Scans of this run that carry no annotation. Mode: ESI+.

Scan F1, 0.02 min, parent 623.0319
	540.007|1.00
	623.031|0.89
	477.987|0.39
	558.016|0.34
	475.993|0.23
	455.988|0.20
	393.967|0.18
	331.953|0.15
	415.972|0.13
	413.974|0.12
	541.008|0.11
	351.961|0.09
	289.942|0.08
	457.980|0.06
	290.926|0.06
	287.949|0.06
	478.982|0.06
	353.958|0.05
	291.937|0.05
	416.971|0.05
	395.966|0.05
	373.962|0.05
	333.945|0.04
	559.023|0.04
	352.942|0.04
	125.995|0.03
	311.947|0.03
	248.979|0.03

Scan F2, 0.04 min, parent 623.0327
	540.008|1.00
	623.033|0.86
	477.990|0.39
	558.015|0.31
	393.971|0.26
	455.986|0.23
	475.996|0.20
	413.975|0.15
	415.973|0.15
	541.006|0.13
	331.951|0.12
	351.959|0.09
	289.939|0.07
	287.945|0.07
	457.985|0.06
	353.951|0.06
	395.962|0.05
	391.979|0.05
	478.983|0.05
	373.969|0.05
	269.941|0.05
	329.950|0.05
	125.991|0.05
	352.947|0.04
	247.935|0.04
	559.017|0.04
	311.946|0.04
	416.968|0.04
	371.966|0.04
	204.976|0.04
	248.979|0.04
	291.934|0.03
	456.993|0.03
	290.924|0.03
	494.020|0.03
	274.934|0.03

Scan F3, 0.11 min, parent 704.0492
	644.012|1.00
	602.030|0.17
	645.021|0.10
	582.024|0.05
	427.136|0.04

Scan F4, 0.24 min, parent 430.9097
	169.986|1.00
	158.966|0.18
	191.077|0.18
	228.966|0.15
	185.957|0.15
	212.988|0.14
	226.951|0.11
	214.001|0.10
	199.988|0.10
	229.982|0.08
	237.976|0.08
	170.989|0.08
	158.942|0.07
	177.059|0.07
	180.894|0.07
	316.984|0.07
	220.068|0.06
	240.068|0.06
	361.000|0.06
	212.042|0.05
	227.944|0.05
	134.020|0.05
	164.032|0.05
	178.947|0.05
	201.934|0.05
	295.931|0.05
	237.952|0.05
	186.962|0.05
	114.896|0.04
	150.016|0.04
	244.934|0.04
	149.994|0.04
	210.017|0.04
	169.936|0.04
	214.986|0.04
	200.999|0.04

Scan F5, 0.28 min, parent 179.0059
	104.971|1.00
	119.994|0.72
	179.005|0.56
	122.982|0.19
	161.001|0.18
	136.995|0.16
	102.953|0.16
	100.941|0.16
	118.089|0.14
	130.950|0.08
	151.982|0.07
	106.947|0.06
	120.998|0.06
	160.972|0.05
	118.991|0.04
	118.058|0.04
	120.959|0.04
	100.904|0.04
	121.967|0.04
	104.115|0.04
	104.098|0.04
	163.987|0.04
	117.056|0.03
	105.106|0.03

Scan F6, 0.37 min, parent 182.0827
	119.051|1.00
	136.079|0.95
	123.047|0.87
	95.053|0.63
	107.055|0.24
	109.071|0.15
	103.060|0.14
	124.051|0.13
	136.047|0.13
	120.059|0.11
	147.049|0.11
	148.046|0.09
	118.062|0.08
	107.024|0.08
	137.084|0.08
	135.070|0.08
	117.063|0.07
	95.029|0.07
	147.029|0.07
	119.998|0.06
	147.068|0.06
	121.061|0.06
	109.050|0.05
	149.033|0.05
	167.086|0.04

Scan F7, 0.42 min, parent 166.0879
	120.083|1.00
	103.058|0.66
	121.086|0.11
	104.061|0.06
	95.063|0.06

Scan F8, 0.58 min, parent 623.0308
	540.007|1.00
	623.031|0.94
	477.993|0.47
	558.019|0.44
	475.992|0.29
	393.966|0.26
	331.958|0.18
	455.984|0.18
	415.971|0.16
	413.977|0.11
	291.936|0.10
	541.005|0.10
	289.946|0.10
	457.973|0.09
	290.923|0.09
	329.955|0.09
	353.958|0.08
	395.957|0.08
	352.939|0.07
	478.998|0.07
	477.922|0.07
	391.972|0.07
	311.947|0.06
	333.955|0.06
	373.965|0.06
	351.936|0.06
	248.977|0.05
	351.959|0.05
	247.934|0.05
	559.021|0.05
	125.997|0.04
	269.931|0.04
	557.909|0.04
	352.049|0.04
	191.959|0.04
	288.933|0.04

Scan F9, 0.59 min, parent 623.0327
	540.006|1.00
	623.033|0.90
	477.986|0.38
	558.018|0.37
	475.994|0.27
	393.966|0.18
	455.986|0.17
	413.979|0.16
	541.005|0.16
	331.950|0.12
	289.941|0.10
	353.947|0.10
	457.986|0.10
	351.963|0.08
	415.970|0.08
	395.964|0.07
	309.959|0.07
	245.932|0.06
	416.948|0.06
	329.962|0.06
	559.021|0.06
	478.989|0.06
	290.933|0.05
	475.941|0.05
	333.952|0.05
	371.975|0.05
	411.981|0.05
	373.962|0.05
	349.964|0.05
	415.929|0.05
	476.988|0.04
	292.928|0.04
	125.995|0.04
	352.040|0.04
	268.982|0.04
	287.948|0.04

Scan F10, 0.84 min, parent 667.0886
	622.028|1.00
	623.044|0.15
	621.949|0.13
	622.983|0.11
	621.760|0.10
	148.000|0.09
	347.097|0.08
	477.994|0.08
	169.983|0.08
	114.072|0.07
	185.988|0.07
	437.117|0.07
	338.999|0.06
	183.051|0.06
	273.098|0.06
	539.212|0.06
	135.999|0.05
	621.895|0.05
	367.079|0.05
	652.227|0.05

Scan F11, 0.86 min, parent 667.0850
	622.032|1.00
	540.010|0.18
	621.916|0.17
	621.941|0.16
	623.036|0.13
	325.148|0.07
	280.137|0.07
	147.117|0.07
	166.084|0.07
	622.960|0.07
	114.050|0.06
	116.060|0.06
	282.083|0.06
	540.977|0.06
	133.107|0.06
	148.049|0.05
	198.074|0.05

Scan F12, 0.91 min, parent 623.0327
	540.007|1.00
	623.033|0.79
	477.991|0.38
	558.019|0.34
	475.996|0.24
	393.969|0.21
	455.985|0.19
	413.977|0.16
	331.953|0.13
	415.971|0.13
	289.945|0.10
	351.959|0.10
	541.005|0.08
	291.940|0.08
	416.958|0.07
	559.019|0.06
	478.990|0.06
	287.946|0.05
	457.992|0.05
	353.960|0.05
	329.955|0.05
	247.930|0.04
	290.927|0.04
	125.993|0.04
	333.951|0.04
	269.939|0.04
	274.936|0.04
	391.977|0.04
	311.947|0.04
	494.013|0.04
	395.966|0.04
	414.975|0.03
	352.948|0.03
	245.935|0.03
	268.982|0.03
	540.931|0.03

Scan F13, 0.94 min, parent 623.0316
	540.007|1.00
	623.033|0.92
	477.991|0.48
	558.018|0.38
	393.969|0.28
	475.995|0.27
	455.988|0.23
	415.974|0.18
	413.976|0.15
	541.008|0.14
	331.955|0.13
	351.957|0.11
	289.944|0.08
	204.977|0.07
	125.995|0.06
	333.952|0.06
	395.966|0.06
	457.984|0.06
	559.023|0.05
	373.969|0.05
	353.956|0.05
	478.989|0.05
	291.935|0.05
	287.944|0.05
	290.929|0.05
	245.939|0.05
	329.956|0.05
	309.950|0.04
	269.940|0.04
	185.954|0.04
	411.975|0.04
	274.938|0.04
	391.972|0.04
	247.930|0.03
	311.947|0.03
	267.945|0.03

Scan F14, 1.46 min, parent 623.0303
	540.006|1.00
	623.031|0.85
	558.016|0.36
	477.990|0.35
	393.969|0.27
	455.987|0.22
	475.992|0.21
	413.974|0.20
	415.974|0.16
	331.953|0.14
	351.958|0.11
	541.009|0.10
	457.981|0.07
	291.940|0.07
	269.934|0.06
	353.957|0.06
	559.022|0.06
	290.926|0.06
	289.948|0.06
	311.946|0.05
	329.956|0.05
	557.935|0.05
	391.967|0.05
	352.944|0.04
	373.960|0.04
	247.937|0.04
	395.965|0.04
	478.984|0.04
	477.000|0.04
	416.956|0.04
	287.940|0.03
	333.955|0.03
	349.957|0.03
	354.931|0.03
	267.943|0.03
	274.935|0.03

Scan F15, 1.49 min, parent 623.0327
	540.007|1.00
	623.033|0.90
	477.989|0.39
	558.018|0.33
	475.990|0.30
	393.970|0.29
	455.988|0.22
	415.974|0.16
	413.977|0.16
	331.953|0.14
	541.008|0.13
	351.956|0.13
	289.945|0.09
	457.985|0.08
	329.959|0.07
	353.958|0.07
	291.937|0.06
	373.974|0.06
	245.942|0.06
	333.945|0.06
	395.966|0.05
	290.928|0.05
	478.987|0.05
	292.926|0.05
	269.936|0.05
	311.949|0.04
	309.956|0.04
	247.933|0.04
	287.933|0.04
	352.943|0.04
	125.991|0.04
	349.970|0.04
	354.939|0.04
	557.933|0.04
	416.954|0.03
	559.016|0.03

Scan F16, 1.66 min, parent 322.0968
	137.061|1.00
	165.057|0.75
	126.025|0.43
	165.022|0.10
	224.084|0.08
	291.132|0.07
	145.072|0.06
	306.104|0.06
	102.061|0.06
	143.025|0.05
	138.071|0.05

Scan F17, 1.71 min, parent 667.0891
	622.030|1.00
	623.044|0.14
	366.056|0.14
	621.898|0.07
	624.027|0.07
	622.976|0.05
	540.008|0.04
	312.053|0.04
	125.998|0.04
	539.975|0.04
	338.061|0.04
	344.067|0.03
	419.092|0.03

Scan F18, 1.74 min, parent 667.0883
	622.031|1.00
	623.039|0.16
	540.012|0.12
	344.073|0.09
	622.913|0.08
	366.034|0.08
	366.073|0.05
	415.977|0.04
	621.888|0.04
	558.029|0.04
	455.954|0.04
	624.025|0.03
	228.089|0.03
	316.089|0.03
	227.006|0.03
	203.141|0.03
	456.012|0.03
	191.106|0.03

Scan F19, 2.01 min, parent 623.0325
	540.005|1.00
	623.034|0.95
	477.989|0.39
	558.014|0.29
	475.992|0.27
	455.987|0.22
	393.968|0.21
	413.974|0.17
	331.954|0.14
	415.977|0.12
	457.987|0.10
	351.954|0.10
	541.005|0.10
	289.944|0.09
	478.986|0.08
	333.949|0.07
	353.958|0.07
	391.975|0.06
	287.950|0.06
	352.945|0.05
	373.964|0.05
	125.995|0.05
	395.972|0.05
	329.958|0.05
	349.963|0.05
	602.023|0.05
	269.936|0.04
	311.948|0.04
	245.938|0.04
	411.975|0.04
	267.947|0.04
	204.971|0.03
	290.927|0.03
	332.931|0.03

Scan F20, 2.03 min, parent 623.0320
	540.006|1.00
	623.032|0.83
	477.988|0.36
	558.019|0.34
	475.995|0.22
	393.968|0.22
	455.987|0.20
	413.981|0.15
	415.970|0.14
	541.010|0.12
	351.957|0.11
	331.952|0.10
	289.945|0.08
	457.984|0.08
	353.956|0.07
	204.975|0.06
	559.016|0.05
	245.938|0.05
	333.948|0.05
	373.965|0.05
	290.926|0.05
	287.947|0.04
	291.940|0.04
	329.962|0.04
	395.959|0.04
	478.986|0.04
	168.001|0.04
	125.996|0.04
	411.982|0.04
	269.933|0.04
	311.947|0.04
	349.964|0.04
	371.970|0.03
	292.928|0.03
	354.943|0.03
	309.958|0.03

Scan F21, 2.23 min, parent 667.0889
	622.026|1.00
	623.032|0.15
	621.897|0.10
	540.008|0.09
	422.100|0.05
	624.046|0.05
	126.028|0.04
	186.149|0.04
	541.023|0.04
	434.970|0.03
	350.058|0.03
	147.117|0.03
	247.072|0.03
	270.220|0.03
	342.135|0.03
	353.974|0.03

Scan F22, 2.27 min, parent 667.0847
	622.030|1.00
	623.043|0.21
	621.930|0.14
	621.885|0.09
	540.005|0.07
	624.049|0.05
	557.999|0.05
	558.039|0.04
	422.091|0.04
	455.987|0.04
	623.758|0.04
	291.228|0.04
	286.163|0.04
	223.119|0.04
	334.957|0.03
	405.042|0.03

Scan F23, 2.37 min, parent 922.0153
	922.016|1.00
	422.125|0.07
	410.077|0.06
	790.005|0.06
	394.138|0.05
	282.081|0.05
	204.081|0.04
	362.099|0.04
	428.132|0.04

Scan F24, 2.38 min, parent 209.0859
	120.083|1.00
	103.058|0.31
	121.088|0.14
	178.101|0.04
	137.059|0.03
	154.082|0.03

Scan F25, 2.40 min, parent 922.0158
	922.005|1.00
	275.140|0.07
	789.916|0.06
	345.089|0.06
	213.125|0.05
	442.255|0.05
	617.173|0.05

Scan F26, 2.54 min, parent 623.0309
	540.005|1.00
	623.031|0.89
	477.991|0.43
	558.014|0.32
	475.994|0.20
	393.973|0.19
	413.976|0.18
	455.982|0.18
	415.974|0.14
	331.953|0.12
	541.007|0.10
	351.963|0.09
	457.983|0.08
	289.942|0.06
	329.958|0.05
	395.963|0.05
	478.988|0.05
	125.996|0.05
	353.956|0.05
	333.952|0.05
	559.021|0.04
	290.931|0.04
	394.969|0.04
	411.984|0.03
	495.997|0.03

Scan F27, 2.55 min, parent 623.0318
	540.005|1.00
	623.031|0.76
	477.991|0.37
	558.018|0.35
	475.992|0.22
	393.967|0.21
	455.985|0.20
	413.974|0.17
	331.954|0.15
	415.969|0.14
	541.008|0.09
	351.956|0.08
	289.943|0.08
	457.981|0.08
	287.949|0.06
	290.929|0.06
	269.936|0.06
	353.957|0.06
	291.936|0.06
	395.964|0.05
	333.949|0.05
	352.948|0.05
	559.025|0.04
	125.995|0.04
	329.957|0.04
	478.983|0.04
	309.951|0.04
	371.968|0.04
	416.965|0.04
	245.939|0.03
	247.930|0.03
	204.974|0.03
	373.956|0.03
	311.947|0.03
	332.935|0.03

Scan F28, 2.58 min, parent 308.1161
	137.098|1.00
	165.092|0.65
	126.024|0.40
	123.083|0.33
	109.105|0.15
	136.071|0.09
	262.110|0.09
	166.099|0.07
	127.081|0.07
	95.087|0.07
	264.110|0.07
	138.097|0.06
	263.115|0.05
	208.099|0.05
	95.055|0.05
	123.051|0.05
	141.093|0.05
	167.099|0.04
	147.073|0.04
	137.134|0.04
	146.033|0.04
	262.078|0.04
	206.063|0.04
	231.152|0.03
	105.052|0.03
	97.105|0.03
	182.071|0.03
	248.087|0.03
	185.037|0.03
	118.081|0.03
	125.004|0.03

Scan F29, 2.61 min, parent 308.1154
	137.099|1.00
	165.093|0.54
	123.085|0.42
	126.025|0.38
	109.103|0.28
	166.097|0.16
	262.106|0.14
	95.088|0.12
	136.077|0.07
	147.082|0.07
	97.069|0.06
	141.102|0.06
	138.101|0.06
	165.055|0.06
	109.078|0.06
	124.091|0.05
	108.014|0.05
	105.071|0.05
	148.085|0.05
	144.109|0.05
	127.074|0.04
	119.092|0.04
	147.048|0.04
	109.063|0.04
	109.031|0.04
	163.072|0.04
	95.054|0.03
	121.061|0.03
	156.131|0.03
	128.079|0.03
	241.098|0.03

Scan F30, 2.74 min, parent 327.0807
	182.050|1.00
	208.029|0.80
	327.076|0.52
	251.047|0.27
	153.071|0.25
	233.033|0.21
	209.030|0.15
	152.067|0.15
	215.028|0.13
	191.088|0.10
	116.071|0.10
	168.072|0.10
	311.192|0.10
	237.107|0.10
	191.067|0.09
	175.092|0.08
	185.091|0.08
	229.107|0.08
	165.094|0.08
	184.046|0.08
	126.026|0.07
	228.096|0.07
	251.001|0.07
	96.051|0.07
	175.014|0.06
	165.005|0.06
	152.031|0.06
	107.034|0.06
	166.064|0.06
	138.019|0.06
	160.083|0.06
	266.119|0.06
	139.045|0.06
	223.112|0.06
	150.058|0.05
	110.070|0.05

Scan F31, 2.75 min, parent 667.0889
	622.031|1.00
	623.028|0.20
	621.939|0.10
	477.986|0.08
	453.242|0.08
	540.001|0.08
	255.077|0.07
	148.009|0.06
	198.085|0.05
	665.232|0.05
	190.100|0.05
	113.071|0.05
	449.136|0.05
	394.989|0.04
	436.132|0.04
	486.201|0.04
	235.126|0.04
	299.020|0.04
	164.126|0.04

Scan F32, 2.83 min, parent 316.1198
	163.116|1.00
	135.120|0.84
	228.080|0.58
	191.109|0.50
	107.090|0.21
	145.102|0.19
	229.079|0.17
	121.105|0.15
	136.122|0.12
	211.058|0.12
	164.118|0.10
	192.112|0.08
	274.079|0.08
	105.073|0.08
	121.065|0.06
	114.073|0.05
	119.089|0.05
	140.080|0.05
	219.144|0.05
	149.096|0.05
	215.044|0.05
	146.111|0.05
	157.052|0.04
	143.064|0.04
	196.108|0.04
	192.139|0.04
	239.048|0.04
	122.071|0.03
	188.067|0.03
	197.115|0.03
	239.024|0.03
	182.087|0.03
	270.088|0.03
	257.053|0.03
	191.053|0.03

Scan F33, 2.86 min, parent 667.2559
	191.107|1.00
	316.120|0.50
	192.111|0.14
	163.113|0.14
	317.123|0.08
	622.025|0.06
	318.115|0.04
	298.110|0.03

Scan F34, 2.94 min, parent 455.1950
	216.114|1.00
	312.171|0.38
	330.177|0.29
	217.121|0.15
	188.122|0.13
	331.188|0.08
	437.182|0.08
	313.181|0.07
	217.093|0.05
	182.132|0.05
	311.193|0.04
	218.124|0.04
	222.078|0.04
	219.113|0.04
	189.138|0.04
	438.202|0.04
	393.188|0.03
	439.181|0.03
	271.111|0.03

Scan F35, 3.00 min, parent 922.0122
	922.019|1.00
	273.151|0.13
	328.116|0.11
	141.081|0.08
	163.087|0.07
	233.140|0.07
	203.147|0.06
	415.182|0.06
	455.209|0.06
	263.122|0.06
	366.062|0.06
	477.109|0.06
	306.144|0.06
	115.091|0.06
	378.099|0.06
	563.281|0.06
	144.109|0.05
	166.060|0.05

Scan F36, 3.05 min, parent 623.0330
	540.008|1.00
	623.030|0.88
	477.987|0.37
	558.016|0.34
	393.970|0.27
	475.994|0.26
	455.985|0.21
	413.976|0.17
	331.951|0.13
	541.003|0.13
	415.972|0.12
	351.961|0.11
	457.988|0.09
	289.947|0.07
	125.995|0.07
	287.946|0.06
	559.023|0.06
	478.987|0.06
	290.927|0.05
	333.950|0.05
	329.958|0.05
	269.937|0.05
	353.957|0.05
	373.966|0.05
	352.942|0.05
	331.911|0.04
	416.960|0.04
	349.963|0.04
	391.975|0.04
	274.934|0.04
	371.971|0.04
	311.949|0.04
	292.923|0.03
	494.014|0.03
	477.895|0.03
	395.960|0.03

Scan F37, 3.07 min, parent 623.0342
	540.005|1.00
	623.032|0.85
	477.991|0.44
	558.015|0.31
	393.968|0.29
	413.977|0.21
	475.994|0.20
	455.988|0.18
	415.972|0.15
	331.953|0.13
	541.014|0.12
	289.941|0.11
	351.963|0.09
	287.949|0.08
	333.953|0.07
	290.928|0.07
	457.982|0.07
	353.954|0.06
	478.984|0.06
	395.963|0.06
	291.937|0.06
	269.934|0.05
	125.995|0.05
	204.974|0.05
	248.981|0.04
	373.963|0.04
	456.995|0.04
	292.915|0.04
	329.959|0.04
	247.934|0.04
	394.971|0.04
	391.970|0.04
	414.963|0.04
	411.973|0.03
	559.019|0.03
	349.965|0.03

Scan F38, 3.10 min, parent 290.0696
	137.061|1.00
	165.056|0.58
	126.023|0.22
	138.062|0.16
	109.068|0.15
	146.101|0.12
	192.105|0.11
	166.066|0.07
	214.092|0.04
	156.079|0.04
	147.120|0.04
	136.915|0.03

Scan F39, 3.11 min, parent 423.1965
	187.081|1.00
	123.084|0.88
	235.082|0.86
	254.156|0.70
	129.106|0.45
	189.123|0.42
	206.155|0.34
	130.092|0.32
	318.153|0.27
	317.187|0.25
	171.088|0.23
	95.091|0.18
	213.125|0.17
	359.197|0.16
	236.089|0.16
	270.147|0.13
	255.161|0.12
	269.188|0.11
	423.192|0.10
	237.081|0.10
	311.190|0.09
	147.113|0.08
	381.180|0.08
	124.080|0.08
	319.160|0.07
	341.200|0.07
	238.084|0.07
	127.090|0.07
	188.077|0.06
	256.153|0.06
	207.161|0.06
	341.180|0.06
	183.114|0.06
	189.076|0.06
	249.149|0.06
	143.094|0.05

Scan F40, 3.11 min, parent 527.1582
	253.161|1.00
	333.113|0.73
	244.062|0.67
	213.021|0.39
	272.058|0.30
	237.021|0.29
	197.098|0.26
	277.054|0.24
	239.039|0.23
	397.074|0.23
	334.122|0.16
	254.157|0.15
	159.082|0.13
	307.102|0.11
	227.146|0.11
	183.079|0.11
	213.123|0.11
	245.073|0.11
	126.025|0.10
	133.067|0.10
	157.068|0.09
	293.086|0.09
	398.072|0.08
	278.051|0.08
	107.091|0.08
	148.080|0.07
	198.103|0.07
	214.024|0.07
	157.100|0.06
	279.051|0.06
	271.175|0.05
	235.151|0.05
	165.099|0.05
	399.082|0.05
	241.038|0.05
	162.092|0.04

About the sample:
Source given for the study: animalia
Instrument: maXis
Preparation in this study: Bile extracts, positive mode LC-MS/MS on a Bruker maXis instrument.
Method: positive mode LC-MS/MS, maXis
Material: bile
Study: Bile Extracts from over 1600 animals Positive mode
